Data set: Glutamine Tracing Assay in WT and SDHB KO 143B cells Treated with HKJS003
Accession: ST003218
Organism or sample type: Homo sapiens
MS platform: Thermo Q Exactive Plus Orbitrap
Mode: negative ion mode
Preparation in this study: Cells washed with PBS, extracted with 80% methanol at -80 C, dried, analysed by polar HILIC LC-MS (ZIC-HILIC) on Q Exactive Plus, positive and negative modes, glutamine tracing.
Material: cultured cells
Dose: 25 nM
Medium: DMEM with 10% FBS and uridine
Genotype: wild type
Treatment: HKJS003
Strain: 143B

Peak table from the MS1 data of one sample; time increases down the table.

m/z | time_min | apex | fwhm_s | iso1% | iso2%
245.125 | 7.69 | 6.0e4 | 6 | - | -
239.077 | 7.69 | 1.5e5 | 16 | - | -
360.011 | 7.69 | 1.0e5 | 5 | - | -
245.924 | 7.69 | 8.9e4 | 4 | - | -
117.018 | 7.71 | 2.5e5 | 30 | - | -
132.867 | 7.71 | 2.4e5 | 38 | - | -
134.864 | 7.71 | 1.3e5 | 38 | - | -
158.081 | 7.71 | 1.0e5 | 13 | - | -
175.996 | 7.71 | 8.2e4 | 6 | - | -
247.920 | 7.71 | 7.7e4 | 3 | - | -
248.919 | 7.74 | 2.3e5 | 7 | - | -
369.121 | 7.74 | 1.7e5 | 12 | 12 | -
113.060 | 7.74 | 9.8e4 | 26 | - | -
246.922 | 7.74 | 2.8e5 | 7 | - | -
353.014 | 7.74 | 5.8e4 | 6 | - | -
135.030 | 7.76 | 2.2e5 | 6 | - | -
148.062 | 7.76 | 1.9e5 | 4 | - | -
215.043 | 7.76 | 1.4e5 | 7 | - | -
295.055 | 7.76 | 1.3e5 | 6 | - | -
203.057 | 7.76 | 1.3e5 | 24 | - | -
219.088 | 7.76 | 1.2e5 | 33 | - | -
180.077 | 7.76 | 1.2e5 | 6 | - | -
119.946 | 7.76 | 1.0e5 | 7 | - | -
297.053 | 7.76 | 9.2e4 | 4 | - | -
167.057 | 7.76 | 8.8e4 | 14 | - | -
111.044 | 7.76 | 7.5e4 | 16 | - | -
74.992 | 7.76 | 7.4e4 | 16 | - | -
210.945 | 7.76 | 6.6e4 | 7 | - | -
137.023 | 7.76 | 6.4e4 | 6 | - | -
200.173 | 7.76 | 5.7e4 | 9 | - | -
329.006 | 7.77 | 7.2e4 | 6 | - | -
76.003 | 7.78 | 3.0e5 | 6 | - | -
178.006 | 7.78 | 2.5e5 | 9 | - | -
293.011 | 7.78 | 2.0e5 | 7 | - | -
182.047 | 7.78 | 1.5e5 | 19 | - | -
94.040 | 7.78 | 1.3e5 | 7 | - | -
169.086 | 7.78 | 1.2e5 | 9 | - | -
141.030 | 7.78 | 1.2e5 | 6 | - | -
149.054 | 7.78 | 9.0e4 | 17 | - | -
295.007 | 7.78 | 6.2e4 | 7 | - | -
227.093 | 7.78 | 5.8e4 | 10 | - | -
128.071 | 7.78 | 5.7e4 | 6 | - | -
317.050 | 7.79 | 9.3e4 | 6 | - | -
330.004 | 7.79 | 8.3e4 | 10 | - | -
145.086 | 7.81 | 8.1e4 | 23 | - | -
300.130 | 7.81 | 5.6e4 | 6 | - | -
158.043 | 7.83 | 1.6e5 | 10 | - | -
116.927 | 7.83 | 1.5e5 | 16 | - | -
159.102 | 7.83 | 8.9e4 | 10 | - | -
137.986 | 7.83 | 7.6e4 | 11 | - | -
292.017 | 7.84 | 2.2e5 | 9 | - | -
275.065 | 7.84 | 9.2e4 | 9 | - | -
422.114 | 7.84 | 7.3e4 | 7 | - | -
413.085 | 7.84 | 7.2e4 | 9 | - | -
505.249 | 7.84 | 5.9e4 | 11 | 24 | -
200.053 | 7.86 | 3.8e5 | 10 | - | -
203.028 | 7.86 | 3.2e5 | 10 | - | -
281.073 | 7.86 | 2.2e5 | 9 | 8 | -
136.990 | 7.86 | 2.2e5 | 41 | - | -
400.131 | 7.86 | 1.9e5 | 7 | 13 | -
378.137 | 7.86 | 1.8e5 | 9 | 27 | 15
293.029 | 7.86 | 1.7e5 | 8 | - | -
412.088 | 7.86 | 1.6e5 | 8 | - | -
186.038 | 7.86 | 1.2e5 | 9 | - | -
239.140 | 7.86 | 1.2e5 | 43 | - | -
199.133 | 7.86 | 1.1e5 | 29 | - | -
158.030 | 7.86 | 9.6e4 | 10 | - | -
153.091 | 7.86 | 7.8e4 | 6 | - | -
238.010 | 7.86 | 7.6e4 | 7 | - | -
295.025 | 7.86 | 7.4e4 | 7 | - | -
207.088 | 7.86 | 7.3e4 | 9 | - | -
358.136 | 7.86 | 7.3e4 | 10 | - | -
340.071 | 7.86 | 7.1e4 | 10 | - | -
303.055 | 7.86 | 6.3e4 | 7 | - | -
141.055 | 7.86 | 6.3e4 | 9 | - | -
329.139 | 7.86 | 7.5e4 | 10 | - | -
414.083 | 7.86 | 5.9e4 | 9 | - | -
305.104 | 7.88 | 2.0e5 | 10 | - | -
212.053 | 7.88 | 1.9e5 | 10 | - | -
194.049 | 7.88 | 1.1e5 | 9 | - | -
185.046 | 7.88 | 1.1e5 | 19 | - | -
149.035 | 7.88 | 1.1e5 | 19 | - | -
187.073 | 7.88 | 1.0e5 | 17 | - | -
103.998 | 7.88 | 9.1e4 | 27 | - | -
256.120 | 7.88 | 8.8e4 | 12 | - | -
190.062 | 7.88 | 7.7e4 | 13 | - | -
135.011 | 7.88 | 7.3e4 | 6 | - | -
491.233 | 7.88 | 7.0e4 | 11 | - | -
188.082 | 7.88 | 6.5e4 | 6 | - | -
347.075 | 7.88 | 3.0e5 | 11 | 10 | 35
664.119 | 7.88 | 6.2e4 | 13 | 28 | -
439.142 | 7.88 | 5.6e4 | 11 | - | -
72.008 | 7.90 | 3.9e5 | 14 | - | -
117.020 | 7.90 | 3.6e5 | 6 | - | -
211.083 | 7.90 | 2.4e5 | 16 | - | -
155.035 | 7.90 | 1.7e5 | 19 | - | -
148.062 | 7.90 | 1.5e5 | 17 | - | -
374.094 | 7.90 | 1.4e5 | 10 | 14 | -
172.051 | 7.90 | 1.4e5 | 31 | - | -
188.094 | 7.90 | 1.2e5 | 13 | - | -
